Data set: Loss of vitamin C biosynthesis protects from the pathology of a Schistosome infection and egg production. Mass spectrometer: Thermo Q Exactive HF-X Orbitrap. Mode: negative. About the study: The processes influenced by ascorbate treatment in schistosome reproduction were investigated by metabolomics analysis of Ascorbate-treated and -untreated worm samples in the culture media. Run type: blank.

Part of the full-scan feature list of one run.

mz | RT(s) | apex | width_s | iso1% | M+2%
211.134 | 67 | 1.1e8 | 12 | 12 | -
283.255 | 67 | 1.3e7 | 10 | - | -
165.019 | 67 | 1.1e7 | 8 | - | -
283.257 | 67 | 9.1e6 | 10 | - | -
283.273 | 67 | 8.4e6 | 10 | - | -
297.280 | 67 | 7.6e6 | 9 | - | -
282.252 | 67 | 6.6e6 | 10 | - | -
293.180 | 67 | 5.9e6 | 5 | - | -
270.252 | 67 | 4.6e6 | 8 | - | -
355.168 | 67 | 4.5e6 | 10 | - | -
313.079 | 67 | 3.9e6 | 10 | - | -
641.406 | 67 | 3.5e6 | 9 | - | -
337.184 | 67 | 3.4e6 | 6 | - | -
255.233 | 68 | 4.7e9 | 10 | 17 | 1
325.184 | 68 | 2.3e8 | 7 | 18 | 5
339.200 | 68 | 2.3e8 | 8 | 18 | 4
311.169 | 68 | 1.8e8 | 7 | 17 | 4
297.153 | 68 | 4.2e7 | 7 | 16 | 5
297.244 | 68 | 3.4e7 | 8 | 22 | -
511.473 | 68 | 2.5e7 | 7 | 34 | -
265.148 | 68 | 1.4e7 | 7 | 22 | -
539.504 | 68 | 1.3e7 | 8 | 41 | -
137.940 | 68 | 9.4e6 | 11 | - | -
253.218 | 68 | 7.8e6 | 9 | - | -
421.155 | 68 | 7.1e6 | 9 | - | -
417.210 | 68 | 6.8e6 | 9 | - | -
385.179 | 68 | 6.1e6 | 11 | - | -
225.439 | 68 | 4.8e6 | 8 | - | -
283.228 | 68 | 4.2e6 | 9 | - | -
353.343 | 68 | 4.2e6 | 5 | - | -
70.817 | 68 | 3.7e6 | 10 | - | -
258.240 | 68 | 3.4e6 | 11 | - | -
249.153 | 68 | 3.3e6 | 7 | - | -
273.127 | 68 | 3.3e6 | 9 | - | -
315.254 | 68 | 3.2e6 | 14 | - | -
341.270 | 68 | 2.9e6 | 5 | - | -
284.179 | 68 | 2.5e6 | 7 | - | -
567.536 | 68 | 2.5e6 | 5 | - | -
421.227 | 68 | 2.2e6 | 7 | - | -
77.837 | 68 | 2.0e6 | 12 | - | -
241.217 | 69 | 7.5e7 | 9 | 17 | -
269.212 | 69 | 6.4e7 | 8 | 14 | -
135.945 | 69 | 2.4e7 | 15 | - | -
236.096 | 69 | 1.7e7 | 6 | - | -
195.139 | 69 | 1.7e7 | 9 | 12 | -
239.129 | 69 | 1.3e7 | 11 | 19 | -
447.134 | 69 | 1.1e7 | 7 | - | -
249.150 | 69 | 7.8e6 | 9 | - | -
283.174 | 69 | 6.7e6 | 11 | - | -
225.441 | 69 | 5.9e6 | 14 | - | -
295.228 | 69 | 5.7e6 | 7 | - | -
221.155 | 69 | 5.7e6 | 12 | - | -
641.419 | 69 | 5.2e6 | 6 | - | -
183.013 | 69 | 4.9e6 | 6 | - | -
473.282 | 69 | 4.6e6 | 7 | - | -
277.145 | 69 | 4.3e6 | 8 | - | -
226.189 | 69 | 3.8e6 | 7 | - | -
223.134 | 69 | 3.6e6 | 8 | - | -
367.358 | 69 | 3.5e6 | 12 | - | -
669.451 | 69 | 3.1e6 | 7 | - | -
341.306 | 69 | 2.9e6 | 6 | - | -
300.492 | 69 | 2.6e6 | 10 | - | -
283.295 | 69 | 2.5e6 | 6 | - | -
168.147 | 69 | 2.1e6 | 12 | - | -
489.277 | 69 | 2.0e6 | 10 | - | -
237.223 | 69 | 1.8e6 | 6 | - | -
227.202 | 70 | 1.5e8 | 8 | 16 | -
255.158 | 70 | 4.0e7 | 12 | 10 | -
299.259 | 70 | 2.7e7 | 9 | 18 | -
255.307 | 70 | 2.5e7 | 9 | - | -
239.060 | 70 | 1.5e7 | 10 | - | -
255.197 | 70 | 1.1e7 | 11 | - | -
233.155 | 70 | 1.1e7 | 7 | 18 | -
225.186 | 70 | 9.2e6 | 9 | - | -
207.139 | 70 | 8.0e6 | 10 | 19 | -
283.351 | 70 | 6.8e6 | 10 | - | -
236.106 | 70 | 6.6e6 | 7 | - | -
255.217 | 70 | 6.4e6 | 7 | - | -
229.181 | 70 | 5.5e6 | 6 | - | -
311.223 | 70 | 5.2e6 | 10 | - | -
240.205 | 70 | 4.2e6 | 7 | - | -
297.148 | 70 | 3.9e6 | 7 | - | -
315.172 | 70 | 3.8e6 | 9 | - | -
114.936 | 70 | 3.3e6 | 8 | - | -
313.275 | 70 | 3.1e6 | 8 | - | -
285.244 | 70 | 3.0e6 | 10 | - | -
224.028 | 70 | 2.8e6 | 10 | - | -
239.165 | 70 | 2.7e6 | 11 | - | -
220.147 | 70 | 2.6e6 | 6 | - | -
365.342 | 70 | 2.1e6 | 8 | - | -
96.960 | 70 | 1.9e6 | 11 | - | -
381.374 | 70 | 1.9e6 | 11 | - | -
403.195 | 70 | 1.8e6 | 8 | - | -
197.155 | 71 | 4.4e7 | 8 | 13 | -
213.186 | 71 | 3.9e7 | 9 | 20 | -
255.242 | 71 | 2.4e7 | 10 | 20 | -
293.176 | 71 | 1.7e7 | 7 | - | -
255.244 | 71 | 1.1e7 | 11 | - | -
283.192 | 71 | 7.1e6 | 7 | - | -
269.139 | 71 | 6.8e6 | 10 | - | -
211.170 | 71 | 6.6e6 | 7 | - | -
299.026 | 71 | 2.5e6 | 11 | - | -
373.045 | 71 | 2.5e6 | 8 | - | -
240.059 | 71 | 2.3e6 | 14 | - | -
313.176 | 71 | 2.0e6 | 10 | - | -
327.218 | 71 | 1.9e6 | 8 | - | -
199.170 | 72 | 1.7e8 | 8 | 10 | -
209.155 | 72 | 3.2e7 | 8 | - | -
241.181 | 72 | 1.0e7 | 7 | 10 | -
286.130 | 72 | 4.8e6 | 6 | - | -
101.061 | 72 | 3.5e6 | 9 | - | -
269.176 | 72 | 2.8e6 | 7 | - | -
251.129 | 72 | 2.6e6 | 8 | - | -
267.197 | 72 | 1.8e6 | 11 | - | -
185.155 | 73 | 5.2e7 | 7 | 12 | -
271.228 | 73 | 4.6e7 | 7 | 18 | -
206.163 | 73 | 1.9e7 | 15 | - | -
165.041 | 73 | 1.8e7 | 8 | - | -
313.239 | 73 | 7.0e6 | 11 | - | -
351.221 | 73 | 6.1e6 | 15 | - | -
157.123 | 73 | 5.4e6 | 6 | - | -
229.145 | 73 | 4.5e6 | 9 | - | -
445.187 | 73 | 4.5e6 | 12 | - | -
225.062 | 73 | 4.4e6 | 6 | - | -
149.009 | 73 | 3.9e6 | 8 | - | -
317.251 | 73 | 3.4e6 | 11 | - | -
245.140 | 73 | 2.5e6 | 9 | - | -
256.315 | 73 | 2.4e6 | 9 | - | -
181.160 | 73 | 2.1e6 | 10 | - | -
285.171 | 73 | 2.1e6 | 8 | - | -
193.087 | 73 | 1.9e6 | 9 | - | -
171.139 | 74 | 1.4e8 | 5 | 9 | -
253.145 | 74 | 1.1e8 | 6 | 14 | -
183.139 | 74 | 1.6e7 | 8 | 14 | -
187.134 | 74 | 1.2e7 | 7 | 16 | -
255.160 | 74 | 9.8e6 | 7 | - | -
225.150 | 74 | 8.6e6 | 10 | - | -
215.165 | 74 | 7.9e6 | 8 | - | -
257.212 | 74 | 7.4e6 | 11 | - | -
227.165 | 74 | 6.6e6 | 7 | - | -
197.118 | 74 | 6.0e6 | 8 | - | -
417.155 | 74 | 3.2e6 | 10 | - | -
379.252 | 74 | 2.9e6 | 7 | - | -
301.202 | 74 | 2.3e6 | 5 | - | -
76.970 | 74 | 2.3e6 | 11 | - | -
309.171 | 74 | 2.1e6 | 8 | - | -
299.187 | 74 | 2.0e6 | 5 | - | -
283.155 | 74 | 2.0e6 | 9 | - | -
209.155 | 76 | 1.1e8 | 5 | 13 | -
213.150 | 76 | 3.0e7 | 6 | 14 | -
94.981 | 76 | 2.0e7 | 11 | - | -
169.123 | 76 | 1.8e7 | 6 | 12 | -
135.045 | 76 | 1.4e7 | 7 | - | -
285.207 | 76 | 9.7e6 | 6 | - | -
227.129 | 76 | 9.4e6 | 7 | 12 | -
261.125 | 76 | 6.6e6 | 5 | - | -
215.129 | 76 | 4.3e6 | 7 | - | -
243.197 | 76 | 3.8e6 | 10 | - | -
287.187 | 76 | 2.8e6 | 6 | - | -
255.124 | 76 | 2.5e6 | 9 | - | -
271.119 | 76 | 2.1e6 | 7 | - | -
87.009 | 76 | 2.1e6 | 11 | - | -
195.103 | 76 | 1.9e6 | 6 | - | -
157.123 | 77 | 4.5e8 | 5 | 10 | -
155.108 | 77 | 1.8e8 | 5 | 8 | -
248.080 | 77 | 9.4e7 | 5 | 28 | -
192.049 | 77 | 9.0e7 | 3 | 10 | 3
333.092 | 77 | 6.1e7 | 3 | 15 | -
289.102 | 77 | 2.0e7 | 3 | - | -
255.088 | 77 | 1.7e7 | 5 | - | -
199.134 | 77 | 1.3e7 | 6 | - | -
262.096 | 77 | 9.6e6 | 6 | - | -
241.145 | 77 | 9.2e6 | 5 | - | -
169.087 | 77 | 8.7e6 | 7 | 10 | -
241.072 | 77 | 7.9e6 | 5 | - | -
249.078 | 77 | 6.4e6 | 5 | - | -
135.971 | 77 | 5.1e6 | 14 | - | -
497.167 | 77 | 4.9e6 | 3 | - | -
177.092 | 77 | 4.6e6 | 6 | - | -
243.160 | 77 | 4.5e6 | 7 | - | -
201.150 | 77 | 4.4e6 | 8 | - | -
257.139 | 77 | 4.4e6 | 6 | - | -
125.097 | 77 | 3.1e6 | 7 | - | -
269.104 | 77 | 3.0e6 | 9 | - | -
225.113 | 77 | 2.6e6 | 9 | - | -
271.192 | 77 | 2.6e6 | 9 | - | -
287.223 | 77 | 2.3e6 | 11 | - | -
259.155 | 77 | 2.2e6 | 8 | - | -
273.135 | 77 | 2.1e6 | 7 | - | -
139.076 | 77 | 2.0e6 | 9 | - | -
179.071 | 77 | 1.8e6 | 5 | - | -
111.045 | 77 | 1.8e6 | 8 | - | -
143.108 | 78 | 7.5e7 | 5 | 6 | -
171.103 | 78 | 3.9e7 | 5 | - | -
173.118 | 78 | 2.1e7 | 6 | 10 | -
185.082 | 78 | 2.0e7 | 6 | 10 | -
185.118 | 78 | 1.5e7 | 5 | 11 | -
141.092 | 78 | 1.0e7 | 5 | - | -
127.076 | 78 | 9.2e6 | 5 | - | -
187.098 | 78 | 7.5e6 | 6 | - | -
199.098 | 78 | 6.3e6 | 6 | - | -
215.093 | 78 | 6.1e6 | 6 | - | -
113.061 | 78 | 5.2e6 | 9 | - | -
195.066 | 78 | 5.0e6 | 6 | - | -
163.076 | 78 | 4.7e6 | 6 | - | -
99.045 | 78 | 4.6e6 | 16 | - | -
243.124 | 78 | 4.6e6 | 6 | - | -
173.082 | 78 | 4.0e6 | 5 | - | -
159.103 | 78 | 3.9e6 | 3 | - | -
201.113 | 78 | 3.5e6 | 7 | - | -
183.103 | 78 | 3.2e6 | 9 | - | -
208.098 | 78 | 3.1e6 | 5 | - | -
153.056 | 78 | 3.0e6 | 7 | - | -
191.108 | 78 | 3.0e6 | 10 | - | -
213.113 | 78 | 2.8e6 | 8 | - | -
241.108 | 78 | 2.8e6 | 8 | - | -
283.119 | 78 | 2.5e6 | 6 | - | -
197.082 | 78 | 2.4e6 | 6 | - | -
225.008 | 78 | 2.4e6 | 8 | - | -
153.092 | 78 | 2.3e6 | 9 | - | -
217.145 | 78 | 2.3e6 | 5 | - | -
261.134 | 78 | 2.1e6 | 3 | - | -
189.113 | 78 | 2.1e6 | 3 | - | -
229.108 | 78 | 2.1e6 | 5 | - | -
201.077 | 78 | 2.1e6 | 7 | - | -
97.066 | 78 | 1.9e6 | 11 | - | -
217.108 | 78 | 1.8e6 | 9 | - | -
167.071 | 78 | 1.8e6 | 9 | - | -
181.087 | 78 | 1.8e6 | 6 | - | -
135.045 | 79 | 2.7e8 | 10 | 8 | -
129.092 | 79 | 1.2e8 | 5 | - | -
242.176 | 79 | 2.2e7 | 5 | - | -
157.087 | 79 | 1.2e7 | 6 | 6 | -
145.087 | 79 | 7.8e6 | 5 | - | -
99.009 | 79 | 6.0e6 | 5 | - | -
151.076 | 79 | 4.1e6 | 8 | - | -
203.129 | 79 | 3.9e6 | 5 | - | -
131.071 | 79 | 3.3e6 | 6 | - | -
582.378 | 79 | 2.8e6 | 5 | 38 | -
159.066 | 79 | 2.8e6 | 5 | - | -
166.054 | 79 | 2.1e6 | 8 | - | -
435.252 | 79 | 2.0e6 | 5 | - | -
119.035 | 80 | 7.1e6 | 7 | - | -
102.056 | 80 | 1.8e6 | 12 | - | -
131.035 | 81 | 5.0e6 | 18 | - | -
99.009 | 82 | 8.0e6 | 6 | - | -
101.061 | 85 | 3.2e7 | 12 | - | -
129.056 | 85 | 1.1e7 | 22 | 5 | -
135.016 | 86 | 1.9e6 | 7 | - | -
117.056 | 87 | 5.3e6 | 28 | 5 | 3
119.035 | 90 | 1.0e7 | 30 | - | -
141.017 | 96 | 7.4e6 | 11 | - | -
87.045 | 101 | 6.8e6 | 8 | - | -
141.017 | 104 | 7.4e6 | 14 | - | -
114.936 | 104 | 6.4e6 | 10 | - | -
87.045 | 107 | 7.6e6 | 21 | - | -
128.035 | 109 | 7.5e6 | 24 | - | -
167.837 | 109 | 2.3e6 | 7 | - | -
169.834 | 109 | 1.9e6 | 11 | - | -
135.945 | 112 | 6.8e6 | 5 | - | -
94.981 | 113 | 1.8e7 | 7 | - | -
166.054 | 114 | 9.1e6 | 13 | 4 | 4
270.102 | 114 | 3.0e6 | 43 | - | -
94.981 | 115 | 2.7e7 | 7 | - | -
116.934 | 115 | 1.5e7 | 7 | - | -
108.996 | 115 | 7.9e6 | 11 | - | -
135.945 | 116 | 9.3e6 | 24 | - | -
117.056 | 116 | 5.8e6 | 32 | 6 | -
172.958 | 116 | 4.3e6 | 18 | - | -
353.049 | 116 | 3.2e6 | 41 | 19 | 6
94.981 | 118 | 2.5e7 | 9 | - | -
137.940 | 118 | 3.4e6 | 43 | - | -
337.236 | 118 | 1.9e6 | 42 | 23 | -
76.970 | 119 | 2.9e6 | 20 | - | -
121.032 | 119 | 1.8e6 | 5 | - | -
114.936 | 120 | 3.9e7 | 5 | - | -
94.981 | 120 | 2.3e7 | 13 | - | -
141.017 | 121 | 1.0e7 | 10 | - | -
135.045 | 122 | 7.6e7 | 19 | 8 | -
155.002 | 122 | 1.4e7 | 49 | - | -
114.936 | 123 | 4.6e7 | 7 | - | -
166.054 | 123 | 4.9e6 | 31 | - | -
116.934 | 126 | 3.1e7 | 14 | - | -
114.936 | 128 | 6.9e7 | 7 | - | -
147.947 | 129 | 6.8e6 | 5 | - | -
116.934 | 131 | 3.3e7 | 7 | - | -
101.061 | 131 | 7.9e6 | 8 | - | -
114.936 | 132 | 7.8e7 | 6 | - | -
123.902 | 137 | 6.8e6 | 5 | - | -
114.936 | 138 | 7.4e7 | 3 | - | -
101.061 | 139 | 9.0e6 | 13 | - | -
94.981 | 142 | 1.9e7 | 5 | - | -
171.012 | 142 | 1.2e7 | 36 | - | -
325.184 | 142 | 8.5e6 | 52 | - | -
87.045 | 142 | 8.1e6 | 13 | - | -
135.945 | 142 | 7.2e6 | 18 | - | -
339.200 | 142 | 5.8e6 | 53 | 23 | -
351.221 | 142 | 2.4e6 | 48 | - | -
297.153 | 142 | 2.3e6 | 51 | - | -
156.991 | 142 | 2.2e6 | 56 | - | -
298.943 | 142 | 2.1e6 | 15 | - | -
311.169 | 143 | 7.2e6 | 51 | 21 | -
94.981 | 145 | 1.4e7 | 9 | - | -
173.950 | 147 | 7.9e6 | 19 | 5 | -
94.981 | 148 | 1.4e7 | 6 | - | -
87.045 | 148 | 8.3e6 | 3 | - | -
114.936 | 151 | 9.5e7 | 19 | - | -
114.913 | 154 | 1.9e6 | 9 | - | -
173.950 | 155 | 1.0e7 | 8 | - | -
127.040 | 155 | 7.8e6 | 32 | - | -
114.936 | 156 | 1.6e8 | 9 | 2 | 46
123.902 | 156 | 1.5e7 | 21 | - | -
147.947 | 156 | 1.0e7 | 34 | 3 | 47
125.899 | 156 | 3.1e6 | 44 | - | -
103.957 | 156 | 2.3e6 | 43 | - | -
203.869 | 157 | 6.7e6 | 8 | 4 | 85
130.931 | 157 | 3.4e6 | 25 | - | -
173.950 | 159 | 1.2e7 | 5 | - | -
206.960 | 159 | 7.3e6 | 36 | 5 | 39
175.948 | 159 | 5.5e6 | 26 | 5 | -
125.900 | 159 | 4.7e6 | 48 | - | -
149.905 | 159 | 3.1e6 | 38 | - | -
212.835 | 159 | 1.8e6 | 8 | - | -
94.981 | 160 | 1.4e7 | 11 | - | -
129.092 | 160 | 7.7e6 | 5 | 8 | -
135.045 | 161 | 1.6e8 | 5 | - | -
115.076 | 161 | 4.1e7 | 3 | 6 | -
192.049 | 161 | 1.8e7 | 6 | 9 | 3
171.103 | 161 | 1.6e7 | 6 | 8 | -
180.034 | 161 | 1.5e7 | 6 | 4 | 3
283.119 | 161 | 9.9e6 | 6 | 14 | -
165.019 | 161 | 9.0e6 | 39 | 10 | -
289.102 | 161 | 3.6e6 | 6 | 22 | -
185.028 | 161 | 2.8e6 | 6 | - | -
282.208 | 161 | 2.5e6 | 6 | 25 | -
582.378 | 161 | 2.2e6 | 6 | 37 | -
327.181 | 161 | 2.2e6 | 6 | 18 | -
99.045 | 161 | 2.0e6 | 30 | - | -
135.971 | 162 | 1.1e8 | 5 | 2 | 3
115.076 | 162 | 4.9e7 | 3 | 5 | -
207.012 | 162 | 1.7e7 | 6 | 12 | 5
185.082 | 162 | 1.5e7 | 5 | 8 | -
333.092 | 162 | 1.1e7 | 6 | 15 | 4
129.056 | 162 | 1.1e7 | 50 | - | -
145.087 | 162 | 7.5e6 | 5 | - | -
139.007 | 162 | 7.4e6 | 5 | - | -
99.009 | 162 | 5.2e6 | 10 | - | -
173.118 | 162 | 4.3e6 | 6 | 9 | -
137.024 | 162 | 4.2e6 | 5 | - | -
157.087 | 162 | 4.0e6 | 6 | - | -
195.066 | 162 | 3.9e6 | 5 | - | -
199.098 | 162 | 3.3e6 | 6 | - | -
199.007 | 162 | 3.0e6 | 5 | - | -
181.992 | 162 | 2.9e6 | 5 | - | -
127.076 | 162 | 2.8e6 | 5 | - | -
113.061 | 162 | 2.7e6 | 6 | - | -
187.098 | 162 | 2.3e6 | 7 | - | -
163.076 | 162 | 2.3e6 | 5 | - | -
171.012 | 163 | 2.9e8 | 6 | 7 | 4
248.080 | 163 | 2.6e7 | 6 | 32 | -
87.045 | 163 | 1.1e7 | 22 | 4 | -
242.176 | 163 | 1.0e7 | 5 | 11 | -
149.061 | 163 | 5.7e6 | 5 | - | -
255.088 | 163 | 4.1e6 | 5 | - | -
107.050 | 163 | 2.8e6 | 6 | - | -
131.071 | 163 | 2.3e6 | 8 | - | -
151.076 | 163 | 2.3e6 | 5 | - | -
249.078 | 163 | 2.0e6 | 6 | - | -
241.072 | 163 | 1.9e6 | 6 | 29 | -
299.114 | 163 | 1.8e6 | 6 | - | -
153.056 | 163 | 1.8e6 | 6 | - | -
135.045 | 164 | 4.7e8 | 7 | 9 | -
101.061 | 164 | 1.7e7 | 12 | 5 | -
293.080 | 164 | 3.7e6 | 27 | 18 | -
386.146 | 164 | 3.4e6 | 6 | 14 | -
149.024 | 164 | 2.3e6 | 42 | - | -
462.177 | 164 | 2.2e6 | 5 | - | -
231.033 | 164 | 2.1e6 | 32 | 10 | 35
217.048 | 165 | 3.0e6 | 33 | 12 | -
94.981 | 167 | 3.7e7 | 3 | - | -
87.045 | 168 | 1.2e7 | 13 | - | -
233.104 | 170 | 3.2e6 | 15 | 12 | -
135.017 | 170 | 2.2e6 | 10 | - | -
135.045 | 180 | 2.3e8 | 18 | 0 | -
94.981 | 180 | 4.3e7 | 18 | - | -
135.945 | 180 | 1.0e7 | 30 | 2 | -
117.056 | 180 | 8.5e6 | 50 | - | -
166.054 | 180 | 7.2e6 | 45 | - | -
114.936 | 180 | 5.8e6 | 15 | - | -
76.970 | 180 | 3.8e6 | 38 | - | -
135.075 | 185 | 2.3e6 | 7 | - | -
94.981 | 186 | 3.1e7 | 5 | - | -
155.002 | 186 | 1.2e7 | 26 | - | -
135.016 | 186 | 2.3e6 | 9 | - | -
101.061 | 187 | 7.2e6 | 26 | - | -
87.045 | 188 | 1.1e7 | 11 | - | -
135.045 | 193 | 1.3e8 | 7 | - | -
353.049 | 193 | 5.1e7 | 19 | 19 | -
135.945 | 193 | 7.5e6 | 6 | - | -
131.035 | 193 | 4.0e6 | 8 | 6 | -
